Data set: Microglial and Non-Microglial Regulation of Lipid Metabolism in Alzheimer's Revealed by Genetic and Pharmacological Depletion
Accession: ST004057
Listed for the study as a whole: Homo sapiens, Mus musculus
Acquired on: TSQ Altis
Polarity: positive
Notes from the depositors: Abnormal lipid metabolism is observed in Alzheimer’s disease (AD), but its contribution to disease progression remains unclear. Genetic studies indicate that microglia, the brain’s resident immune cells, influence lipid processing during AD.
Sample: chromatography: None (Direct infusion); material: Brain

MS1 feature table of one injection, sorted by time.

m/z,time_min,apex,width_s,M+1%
511.4,0.62,3.3e5,9,-
956.5,0.62,3.3e5,6,-
960.2,0.62,3.0e5,10,-
939.7,0.62,2.9e5,7,-
847.9,0.62,2.4e5,3,-
869.7,0.63,3.7e5,15,-
922.7,0.63,3.6e5,5,-
975.7,0.63,3.5e5,12,-
659.9,0.63,3.3e5,9,-
632.0,0.63,3.1e5,8,-
962.2,0.63,3.0e5,4,-
989.8,0.63,3.0e5,13,-
997.9,0.63,2.6e5,11,98
526.9,0.64,3.4e5,9,-
994.6,0.64,3.3e5,282,-
878.0,0.64,2.9e5,3,-
884.2,0.64,2.9e5,5,-
504.3,0.64,2.5e5,6,-
957.8,0.64,3.6e5,24,93
913.5,0.64,3.6e5,17,-
955.8,0.64,3.3e5,8,-
629.9,0.64,3.3e5,8,-
936.5,0.64,3.2e5,10,-
926.1,0.64,3.0e5,6,-
715.2,0.64,2.9e5,7,-
986.4,0.64,2.7e5,6,-
603.6,0.65,3.7e5,12,-
534.2,0.65,3.5e5,43,-
513.8,0.65,3.5e5,15,-
996.1,0.65,3.5e5,5,-
984.6,0.65,3.4e5,269,78
943.6,0.65,3.3e5,6,-
923.6,0.65,3.1e5,9,-
519.6,0.65,2.3e5,4,-
541.2,0.66,3.7e5,6,-
516.6,0.66,3.6e5,5,-
535.3,0.66,3.5e5,5,-
901.2,0.66,3.4e5,4,-
527.9,0.66,3.4e5,4,-
697.8,0.66,3.4e5,11,-
951.0,0.66,3.1e5,15,-
844.8,0.67,3.7e5,5,-
520.1,0.67,3.5e5,31,-
503.0,0.67,3.4e5,5,-
970.9,0.67,2.9e5,9,-
503.9,0.67,2.7e5,9,-
712.9,0.67,2.7e5,4,-
992.1,0.67,2.7e5,9,-
686.5,0.68,3.7e5,5,-
654.0,0.68,3.6e5,18,-
969.2,0.68,3.4e5,5,-
610.3,0.68,3.3e5,8,-
719.1,0.68,3.2e5,5,-
987.2,0.68,2.6e5,5,-
624.4,0.69,3.5e5,8,-
894.4,0.69,3.5e5,17,-
543.0,0.69,3.4e5,14,-
678.1,0.69,3.4e5,6,-
909.5,0.69,3.5e5,17,-
720.8,0.69,3.1e5,3,-
521.6,0.69,2.4e5,5,-
977.6,0.69,2.4e5,3,-
508.5,0.70,3.7e5,6,-
649.9,0.70,3.5e5,14,-
676.1,0.70,3.4e5,272,-
886.3,0.70,3.4e5,5,-
949.4,0.70,3.1e5,5,-
907.7,0.70,3.1e5,17,-
988.9,0.70,2.9e5,6,-
539.9,0.70,2.9e5,9,-
986.1,0.70,2.8e5,3,-
884.8,0.70,2.7e5,6,-
732.6,0.71,3.7e5,4,-
716.6,0.71,3.7e5,5,-
861.3,0.71,3.6e5,4,-
904.1,0.71,3.6e5,3,77
690.2,0.71,3.5e5,16,-
714.3,0.71,3.3e5,4,-
991.8,0.71,3.2e5,4,-
647.1,0.71,3.2e5,11,-
863.4,0.71,3.1e5,5,-
983.9,0.71,3.1e5,4,-
666.5,0.71,2.9e5,11,-
673.7,0.72,3.8e5,6,-
836.1,0.72,3.7e5,8,-
729.0,0.72,3.5e5,12,-
560.0,0.72,3.5e5,17,-
999.4,0.72,3.1e5,23,-
894.0,0.72,3.0e5,16,-
990.8,0.72,2.9e5,25,-
568.0,0.73,3.8e5,18,-
988.3,0.73,3.7e5,9,-
963.4,0.73,3.5e5,40,83
657.9,0.73,3.5e5,4,-
674.2,0.73,3.5e5,4,-
667.0,0.73,3.4e5,15,-
691.7,0.73,3.4e5,3,-
968.6,0.73,3.4e5,7,-
971.3,0.73,3.2e5,12,-
889.9,0.73,3.1e5,3,-
